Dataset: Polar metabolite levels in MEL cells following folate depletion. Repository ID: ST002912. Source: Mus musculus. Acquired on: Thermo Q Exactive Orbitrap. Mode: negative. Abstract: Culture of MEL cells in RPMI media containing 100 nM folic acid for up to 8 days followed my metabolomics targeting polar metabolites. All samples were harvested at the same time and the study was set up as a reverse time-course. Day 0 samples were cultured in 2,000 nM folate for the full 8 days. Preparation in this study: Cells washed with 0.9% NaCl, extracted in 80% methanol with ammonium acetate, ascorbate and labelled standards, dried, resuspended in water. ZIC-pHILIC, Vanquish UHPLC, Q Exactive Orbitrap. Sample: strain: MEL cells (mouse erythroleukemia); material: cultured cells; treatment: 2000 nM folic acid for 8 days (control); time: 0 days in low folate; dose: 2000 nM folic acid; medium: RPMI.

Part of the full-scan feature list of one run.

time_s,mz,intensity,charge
185,149.028,4.2e4,-
185,152.535,4.0e4,-
185,460.177,3.9e4,-
185,215.057,2.5e4,-
185,100.946,2.4e4,-
185,310.177,2.4e4,-
185,153.056,2.3e4,-
185,109.077,2.2e4,-
187,272.884,5.7e4,-
187,105.056,4.4e4,-
187,223.603,2.8e4,-
187,192.912,2.7e4,-
188,72.970,6.9e4,-
188,203.057,5.3e4,-
188,156.997,2.8e4,-
188,243.161,2.5e4,-
188,125.025,2.4e4,-
188,81.046,2.3e4,-
188,143.916,2.2e4,-
188,142.958,2.1e4,-
190,113.000,4.2e4,-
190,317.115,3.1e4,-
190,187.117,2.3e4,-
191,161.046,3.6e5,1
191,375.032,6.7e4,-
191,203.093,5.9e4,-
191,127.040,5.5e4,-
191,95.025,3.9e4,-
191,215.104,3.2e4,-
191,162.903,2.4e4,-
191,136.052,2.2e4,-
193,205.036,3.1e5,1
193,176.021,1.1e5,-
193,173.046,7.0e4,-
194,127.030,3.2e5,-
194,189.077,6.2e4,-
194,201.125,4.2e4,-
194,215.039,3.1e4,-
194,237.150,2.9e4,-
194,154.037,2.4e4,-
194,116.983,2.3e4,-
194,128.072,2.2e4,-
196,186.114,1.7e5,-
196,125.036,8.1e4,-
196,146.028,7.5e4,-
196,250.037,3.4e4,-
196,356.050,3.2e4,-
197,176.039,4.5e5,-
197,174.023,2.4e4,-
197,125.047,2.3e4,-
197,223.029,2.3e4,-
199,128.036,3.6e5,-
199,88.988,7.1e4,-
199,197.959,5.2e4,-
199,229.039,3.2e4,-
199,238.073,2.2e4,-
200,298.157,6.7e4,-
200,123.057,4.6e4,-
200,178.035,2.3e4,-
201,258.922,1.5e5,-
201,130.015,1.4e5,-
201,381.375,3.8e4,-
201,124.052,2.6e4,-
201,186.078,2.5e4,-
201,82.030,2.2e4,-
201,243.088,2.2e4,-
201,198.151,2.1e4,-
203,177.042,3.0e4,-
203,313.239,2.4e4,-
203,321.114,2.3e4,-
204,116.929,4.6e5,-
204,152.987,7.2e4,-
204,220.147,3.2e4,-
204,132.049,2.2e4,-
206,117.056,4.0e5,1
206,257.031,1.2e5,-
206,321.212,5.7e4,-
206,267.091,2.5e4,-
207,96.978,4.2e5,-
207,130.932,1.1e5,-
207,171.030,3.1e4,-
207,169.000,2.9e4,-
207,244.906,2.9e4,-
207,215.057,2.5e4,-
207,153.031,2.2e4,-
209,132.930,5.0e4,-
209,220.029,4.9e4,-
209,275.168,3.8e4,-
209,124.992,3.1e4,-
209,125.900,2.9e4,-
209,280.237,2.5e4,-
209,381.233,2.4e4,-
209,222.159,2.3e4,-
209,118.023,2.2e4,-
210,179.002,3.6e4,-
210,767.536,2.7e4,-
210,162.013,2.7e4,-
210,281.177,2.6e4,-
210,276.019,2.2e4,-
212,136.041,7.0e4,-
